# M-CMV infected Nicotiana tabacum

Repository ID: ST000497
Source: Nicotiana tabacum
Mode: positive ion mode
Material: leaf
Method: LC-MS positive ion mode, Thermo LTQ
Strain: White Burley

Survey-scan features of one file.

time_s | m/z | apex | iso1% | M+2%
88 | 95.8 | 5.0e4 | - | -
88 | 409.9 | 3.3e4 | 29 | -
88 | 319.0 | 3.0e4 | 22 | -
88 | 324.1 | 1.8e4 | - | -
88 | 262.2 | 1.4e4 | - | -
88 | 228.2 | 1.4e4 | - | -
88 | 322.2 | 9.4e3 | - | -
88 | 306.4 | 1.7e4 | - | -
88 | 435.3 | 1.3e4 | - | -
89 | 288.2 | 1.2e4 | - | -
89 | 201.1 | 1.4e4 | - | -
89 | 475.5 | 1.2e4 | 47 | -
89 | 259.1 | 1.2e4 | - | -
89 | 254.1 | 1.1e4 | - | -
90 | 284.2 | 1.4e4 | - | -
90 | 289.2 | 1.2e4 | - | -
90 | 328.2 | 9.8e3 | - | -
90 | 208.0 | 4.3e4 | - | -
90 | 267.3 | 2.9e4 | - | -
90 | 445.1 | 2.6e4 | - | -
90 | 333.3 | 2.2e4 | 32 | -
90 | 319.2 | 1.5e4 | - | -
90 | 431.1 | 1.2e4 | 41 | -
90 | 297.1 | 1.0e4 | - | -
91 | 414.1 | 2.8e4 | 14 | -
91 | 356.3 | 1.7e4 | 22 | 15
91 | 219.1 | 1.7e4 | - | -
91 | 252.2 | 1.6e4 | - | -
91 | 217.9 | 1.4e4 | - | -
91 | 318.2 | 9.8e3 | - | -
91 | 459.2 | 9.1e3 | - | -
91 | 461.3 | 8.7e3 | - | -
91 | 283.1 | 8.6e3 | - | -
91 | 587.1 | 1.6e4 | 32 | -
91 | 457.3 | 1.5e4 | - | -
91 | 207.2 | 1.3e4 | - | -
92 | 367.2 | 2.1e4 | - | -
92 | 479.3 | 2.0e4 | 31 | 14
92 | 327.0 | 1.6e4 | - | -
92 | 263.1 | 1.6e4 | - | -
92 | 368.2 | 1.4e4 | - | -
92 | 589.4 | 1.2e4 | - | -
92 | 346.2 | 3.0e4 | - | -
92 | 337.3 | 2.3e4 | - | -
92 | 265.3 | 2.1e4 | - | -
92 | 275.3 | 1.3e4 | - | -
92 | 387.1 | 1.2e4 | - | -
92 | 154.1 | 1.1e4 | - | -
92 | 475.5 | 8.7e3 | - | -
92 | 300.2 | 1.7e4 | - | -
92 | 409.7 | 1.5e4 | - | -
92 | 370.2 | 9.4e3 | - | -
92 | 573.3 | 9.3e3 | - | -
92 | 338.3 | 9.2e3 | - | -
92 | 440.3 | 8.8e3 | - | -
93 | 229.1 | 1.3e4 | - | -
93 | 440.9 | 1.2e4 | - | -
93 | 567.1 | 2.9e4 | - | -
93 | 451.0 | 2.1e4 | 27 | -
93 | 236.1 | 1.4e4 | - | -
93 | 306.2 | 1.3e4 | - | -
94 | 680.2 | 3.9e4 | - | -
94 | 314.1 | 2.3e4 | - | -
94 | 446.1 | 1.6e4 | - | -
94 | 375.3 | 1.3e4 | 35 | -
94 | 447.1 | 8.8e3 | - | -
94 | 552.1 | 8.8e3 | - | -
94 | 269.1 | 2.2e4 | - | -
95 | 95.6 | 2.9e4 | - | -
95 | 319.1 | 1.2e4 | - | -
95 | 162.2 | 2.4e4 | - | -
96 | 122.1 | 2.3e4 | - | -
96 | 189.1 | 1.8e4 | - | -
96 | 294.2 | 1.1e4 | - | -
96 | 210.1 | 5.1e4 | - | -
96 | 257.2 | 1.9e4 | - | -
97 | 303.4 | 1.7e4 | - | -
97 | 268.1 | 1.1e4 | - | -
97 | 328.1 | 2.8e4 | 23 | -
97 | 333.3 | 1.4e4 | - | -
97 | 242.1 | 1.0e4 | - | -
98 | 226.2 | 1.5e4 | - | -
98 | 245.2 | 1.1e4 | - | -
99 | 249.1 | 1.0e4 | - | -
99 | 230.2 | 3.5e4 | - | -
99 | 374.2 | 1.5e4 | - | -
99 | 221.1 | 8.9e3 | - | -
100 | 95.5 | 3.8e4 | - | -
100 | 191.1 | 2.1e4 | - | -
100 | 371.2 | 1.4e4 | - | -
100 | 261.2 | 1.3e4 | - | -
100 | 253.2 | 8.8e3 | - | -
101 | 366.2 | 5.2e4 | 25 | 9
101 | 211.0 | 3.2e4 | - | -
101 | 320.1 | 3.1e4 | 14 | -
101 | 275.2 | 1.5e4 | - | -
101 | 322.3 | 1.4e4 | - | -
101 | 459.2 | 8.4e3 | 25 | -
101 | 160.2 | 2.0e4 | - | -
101 | 213.0 | 1.7e4 | - | -
101 | 365.5 | 1.6e4 | - | -
101 | 373.3 | 9.0e3 | - | -
101 | 478.2 | 8.8e3 | - | -
102 | 333.3 | 1.7e4 | 27 | -
102 | 329.2 | 1.6e4 | - | -
102 | 307.2 | 1.4e4 | - | -
102 | 327.5 | 1.2e4 | - | -
102 | 364.3 | 8.9e3 | - | -
102 | 326.2 | 2.3e4 | - | -
102 | 148.1 | 1.8e4 | - | -
102 | 222.1 | 1.7e4 | - | -
102 | 284.1 | 1.4e4 | - | -
102 | 250.1 | 8.9e3 | - | -
103 | 80.2 | 9.2e3 | - | -
103 | 323.9 | 9.2e3 | - | -
104 | 538.3 | 4.9e4 | 21 | 14
104 | 358.2 | 4.1e4 | 21 | -
104 | 200.1 | 2.7e4 | - | -
104 | 317.2 | 9.2e3 | - | -
104 | 443.3 | 5.1e4 | 29 | -
104 | 243.3 | 3.0e4 | - | -
104 | 789.6 | 1.2e4 | 43 | 15
104 | 485.5 | 1.1e4 | 26 | -
104 | 400.3 | 9.5e3 | - | -
105 | 383.4 | 1.3e4 | 23 | -
105 | 392.2 | 1.7e4 | - | -
106 | 287.2 | 4.5e4 | 26 | -
106 | 209.2 | 4.2e4 | - | -
106 | 275.1 | 4.4e4 | 27 | -
106 | 286.3 | 2.0e4 | - | -
106 | 526.9 | 1.8e4 | - | -
106 | 262.2 | 1.7e4 | - | -
106 | 352.1 | 8.7e3 | - | -
107 | 455.4 | 2.1e4 | 27 | -
107 | 128.1 | 1.6e4 | - | -
107 | 114.1 | 1.7e4 | - | -
107 | 281.1 | 3.3e4 | - | -
107 | 318.1 | 2.3e4 | - | -
108 | 237.0 | 4.1e4 | - | -
108 | 236.3 | 1.9e4 | - | -
109 | 242.1 | 5.2e4 | - | -
109 | 461.0 | 5.1e4 | 29 | 21
109 | 492.1 | 1.9e4 | - | -
109 | 319.0 | 1.9e4 | 36 | -
109 | 190.1 | 1.9e4 | - | -
109 | 335.3 | 1.9e4 | 29 | -
110 | 328.2 | 8.6e3 | - | -
110 | 391.2 | 2.2e4 | - | -
110 | 177.1 | 9.0e3 | - | -
111 | 201.0 | 2.4e4 | - | -
111 | 627.6 | 1.7e4 | 38 | 7
111 | 464.3 | 9.2e3 | - | -
112 | 282.2 | 3.2e4 | - | -
112 | 364.1 | 2.0e4 | - | -
112 | 158.2 | 1.5e4 | - | -
112 | 301.2 | 1.3e4 | - | -
112 | 255.3 | 8.6e3 | - | -
112 | 298.1 | 2.0e4 | - | -
113 | 244.0 | 4.0e4 | - | -
113 | 485.5 | 3.4e4 | 28 | -
113 | 521.2 | 1.5e4 | 45 | -
113 | 452.0 | 5.2e4 | 29 | 27
113 | 303.4 | 3.9e4 | - | -
113 | 440.2 | 1.4e4 | - | -
113 | 257.1 | 1.0e4 | - | -
113 | 313.3 | 9.3e3 | - | -
114 | 343.1 | 4.0e4 | - | -
114 | 194.1 | 2.9e4 | - | -
114 | 305.1 | 2.2e4 | - | -
114 | 370.3 | 1.9e4 | - | -
114 | 450.2 | 1.6e4 | - | -
114 | 258.2 | 1.2e4 | - | -
114 | 162.2 | 1.1e4 | - | -
114 | 251.2 | 1.1e4 | - | -
114 | 742.3 | 8.5e3 | - | -
114 | 170.2 | 2.8e4 | - | -
114 | 193.2 | 1.5e4 | - | -
114 | 335.9 | 9.6e3 | - | -
114 | 338.1 | 3.0e4 | - | -
114 | 339.1 | 3.0e4 | - | -
114 | 337.0 | 2.5e4 | - | -
114 | 262.2 | 1.1e4 | - | -
114 | 336.2 | 1.0e4 | - | -
115 | 443.4 | 1.7e4 | - | -
115 | 247.2 | 1.7e4 | - | -
115 | 120.1 | 1.6e4 | - | -
115 | 250.1 | 1.6e4 | - | -
115 | 311.2 | 1.4e4 | - | -
115 | 249.1 | 1.0e4 | - | -
115 | 297.0 | 2.3e4 | - | -
115 | 555.9 | 1.5e4 | 44 | -
115 | 430.0 | 1.5e4 | - | -
115 | 299.3 | 1.0e4 | - | -
115 | 585.0 | 1.0e4 | - | -
116 | 225.2 | 3.4e4 | - | -
116 | 227.2 | 1.5e4 | - | -
116 | 419.3 | 1.2e4 | - | -
116 | 298.1 | 2.0e4 | - | -
116 | 289.2 | 1.4e4 | - | -
116 | 449.3 | 1.3e4 | - | -
117 | 100.1 | 2.3e4 | - | -
117 | 219.2 | 2.1e4 | - | -
117 | 270.0 | 1.5e4 | - | -
117 | 237.1 | 1.2e4 | - | -
117 | 226.2 | 9.6e3 | - | -
117 | 290.2 | 9.4e3 | - | -
117 | 256.1 | 1.8e4 | - | -
117 | 388.2 | 1.7e4 | - | -
117 | 221.1 | 1.7e4 | - | -
117 | 228.1 | 1.1e4 | - | -
117 | 375.2 | 9.4e3 | - | -
117 | 105.1 | 4.3e4 | - | -
117 | 244.1 | 1.6e4 | - | -
117 | 284.1 | 1.5e4 | - | -
117 | 408.1 | 1.4e4 | - | -
117 | 207.1 | 1.2e4 | - | -
117 | 242.2 | 1.2e4 | - | -
117 | 512.2 | 9.9e3 | - | -
118 | 243.1 | 3.3e4 | - | -
118 | 260.0 | 1.1e4 | - | -
118 | 285.1 | 9.7e3 | - | -
118 | 206.0 | 2.6e4 | - | -
118 | 374.1 | 1.5e4 | - | -
118 | 257.2 | 1.4e4 | - | -
118 | 303.4 | 9.7e3 | - | -
118 | 260.3 | 8.8e3 | - | -
119 | 455.5 | 1.7e4 | 28 | 9
119 | 138.0 | 2.4e4 | - | -
119 | 224.1 | 1.1e4 | - | -
120 | 203.1 | 2.8e4 | - | -
121 | 178.1 | 2.3e4 | - | -
121 | 353.2 | 2.2e4 | - | -
122 | 347.4 | 2.8e4 | - | -
122 | 309.3 | 1.9e4 | - | -
122 | 189.1 | 1.7e4 | - | -
122 | 473.3 | 1.6e4 | 31 | 18
122 | 449.3 | 1.3e4 | 36 | -
122 | 310.2 | 1.1e4 | - | -
122 | 233.2 | 1.0e4 | - | -
122 | 245.2 | 1.0e4 | - | -
122 | 212.2 | 3.9e4 | - | -
123 | 182.1 | 4.6e4 | - | -
123 | 175.1 | 1.7e4 | - | -
123 | 176.1 | 1.2e4 | - | -
123 | 302.2 | 9.8e3 | - | -
123 | 140.1 | 1.2e4 | - | -
124 | 346.3 | 2.0e4 | - | -
124 | 268.1 | 1.3e4 | - | -
124 | 188.1 | 2.4e4 | - | -
124 | 261.2 | 1.3e4 | - | -
124 | 295.7 | 1.1e4 | - | -
124 | 422.1 | 9.6e3 | 38 | -
125 | 218.2 | 3.0e4 | - | -
125 | 293.5 | 1.6e4 | - | -
125 | 128.1 | 1.4e4 | - | -
126 | 385.0 | 3.2e4 | - | -
126 | 462.1 | 2.7e4 | - | -
126 | 257.1 | 2.5e4 | - | -
126 | 319.2 | 1.6e4 | - | -
126 | 341.0 | 1.3e4 | - | -
126 | 310.1 | 1.3e4 | - | -
126 | 461.3 | 3.0e4 | - | -
126 | 234.1 | 2.9e4 | - | -
126 | 238.2 | 1.5e4 | - | -
126 | 355.2 | 1.2e4 | 38 | -
126 | 307.4 | 1.0e4 | - | -
127 | 121.1 | 1.1e4 | - | -
127 | 324.1 | 8.9e3 | - | -
127 | 296.1 | 3.9e4 | 26 | -
127 | 384.2 | 2.8e4 | - | -
127 | 282.1 | 1.5e4 | - | -
128 | 247.2 | 1.1e4 | - | -
129 | 332.2 | 2.7e4 | 27 | -
129 | 364.3 | 1.2e4 | 38 | -
129 | 342.2 | 1.0e4 | - | -
129 | 337.3 | 9.1e3 | - | -
129 | 390.5 | 8.7e3 | - | -
129 | 229.1 | 3.4e4 | - | -
129 | 370.1 | 3.3e4 | - | -
129 | 235.0 | 3.2e4 | - | -
129 | 228.3 | 1.8e4 | - | -
129 | 230.1 | 1.5e4 | - | -
129 | 284.2 | 1.0e4 | - | -
129 | 289.2 | 9.4e3 | - | -
129 | 378.3 | 9.3e3 | - | -
130 | 355.2 | 1.6e4 | - | -
130 | 394.5 | 8.8e3 | - | -
130 | 214.1 | 8.6e3 | - | -
130 | 395.2 | 9.2e3 | - | -
131 | 208.1 | 1.6e4 | - | -
131 | 173.1 | 4.5e4 | - | -
131 | 351.5 | 8.9e3 | - | -
132 | 307.2 | 2.8e4 | - | -
132 | 158.2 | 2.2e4 | - | -
132 | 439.1 | 2.2e4 | - | -
132 | 245.0 | 1.7e4 | - | -
132 | 483.3 | 1.4e4 | 29 | -
132 | 246.1 | 9.6e3 | - | -
132 | 354.2 | 9.3e3 | - | -
133 | 264.1 | 8.9e3 | - | -
133 | 438.4 | 2.8e4 | 41 | -
133 | 146.1 | 1.8e4 | - | -
133 | 223.2 | 1.7e4 | - | -
134 | 298.2 | 2.8e4 | - | -
134 | 303.4 | 2.3e4 | - | -
134 | 330.1 | 9.2e3 | - | -
134 | 490.1 | 3.6e4 | 14 | -
134 | 340.8 | 2.0e4 | - | -
134 | 517.8 | 1.2e4 | - | -
134 | 487.4 | 3.6e4 | - | -
134 | 441.0 | 3.5e4 | 29 | -
134 | 193.2 | 2.1e4 | - | -
134 | 518.3 | 1.3e4 | 51 | -
134 | 684.3 | 1.3e4 | 40 | -
134 | 647.8 | 1.3e4 | 34 | -
134 | 647.2 | 1.3e4 | - | -
134 | 912.2 | 9.3e3 | - | -
134 | 341.1 | 8.4e3 | - | -
135 | 578.7 | 4.6e4 | - | -
135 | 515.2 | 4.5e4 | 36 | 18
135 | 417.3 | 3.3e4 | - | -
135 | 504.2 | 1.5e4 | 30 | -
135 | 372.1 | 9.1e3 | - | -
135 | 306.2 | 3.6e4 | - | -
135 | 616.4 | 1.8e4 | - | -
135 | 803.2 | 1.7e4 | 39 | -
135 | 231.3 | 1.3e4 | - | -
135 | 464.4 | 1.0e4 | - | -
135 | 554.1 | 8.7e3 | - | -
136 | 414.1 | 3.2e4 | 27 | 23
136 | 413.0 | 1.6e4 | - | -
136 | 367.3 | 1.4e4 | 33 | 11
136 | 328.2 | 1.1e4 | - | -
136 | 227.1 | 2.6e4 | - | -
136 | 574.1 | 1.0e4 | 20 | 23
136 | 338.2 | 1.5e4 | 31 | -
136 | 162.1 | 1.2e4 | - | -
137 | 746.2 | 2.0e4 | - | -
137 | 385.3 | 1.4e4 | - | -
137 | 294.1 | 1.4e4 | - | -
137 | 94.1 | 1.3e4 | - | -
137 | 380.1 | 1.0e4 | - | -
137 | 351.5 | 1.0e4 | - | -
137 | 308.2 | 1.5e4 | - | -
137 | 265.2 | 1.4e4 | - | -
137 | 117.0 | 1.3e4 | - | -
137 | 276.2 | 1.0e4 | - | -
137 | 382.0 | 9.0e3 | - | -
138 | 342.1 | 1.5e4 | - | -
138 | 289.1 | 1.4e4 | - | -
138 | 241.2 | 8.6e3 | - | -
138 | 442.2 | 5.1e4 | 15 | -
138 | 284.2 | 1.7e4 | - | -
138 | 882.7 | 1.1e4 | 62 | -
139 | 256.1 | 3.4e4 | 28 | -
139 | 303.5 | 2.1e4 | - | -
139 | 356.1 | 9.1e3 | - | -
139 | 407.9 | 5.2e4 | 26 | -
139 | 268.1 | 1.5e4 | - | -
139 | 635.2 | 1.2e4 | - | -
139 | 456.3 | 9.8e3 | - | -
140 | 599.5 | 5.0e4 | 30 | 8
140 | 296.1 | 1.5e4 | - | -
140 | 445.3 | 9.9e3 | - | -
140 | 329.1 | 9.0e3 | - | -
140 | 550.3 | 2.5e4 | 26 | -
140 | 263.1 | 9.4e3 | - | -
141 | 352.1 | 2.4e4 | - | -
141 | 697.3 | 1.0e4 | 37 | -
141 | 252.3 | 1.0e4 | - | -
141 | 383.3 | 9.3e3 | - | -
141 | 386.4 | 3.1e4 | - | -
141 | 347.2 | 1.9e4 | 35 | 26
141 | 473.2 | 1.9e4 | 31 | 16
141 | 144.1 | 1.5e4 | - | -
141 | 312.2 | 1.3e4 | - | -
142 | 334.6 | 1.5e4 | - | -
142 | 166.1 | 1.7e4 | - | -
142 | 446.1 | 1.6e4 | - | -
142 | 317.4 | 1.2e4 | - | -
142 | 176.1 | 1.2e4 | - | -
142 | 80.2 | 1.0e4 | - | -
143 | 323.2 | 3.5e4 | - | -
143 | 324.2 | 1.3e4 | - | -
143 | 440.8 | 9.7e3 | - | -
143 | 519.1 | 9.0e3 | - | -
143 | 668.5 | 8.8e3 | - | -
144 | 442.0 | 4.9e4 | - | -
144 | 138.1 | 2.6e4 | - | -
144 | 322.2 | 2.1e4 | - | -
144 | 258.2 | 8.5e3 | - | -
144 | 334.9 | 1.2e4 | - | -
144 | 882.7 | 1.1e4 | 48 | -
144 | 292.4 | 3.4e4 | - | -
144 | 291.3 | 1.3e4 | - | -
144 | 502.4 | 1.0e4 | - | -
145 | 501.8 | 1.7e4 | - | -
145 | 353.2 | 1.1e4 | - | -
145 | 583.5 | 2.7e4 | 61 | 11
145 | 340.3 | 2.3e4 | 21 | -
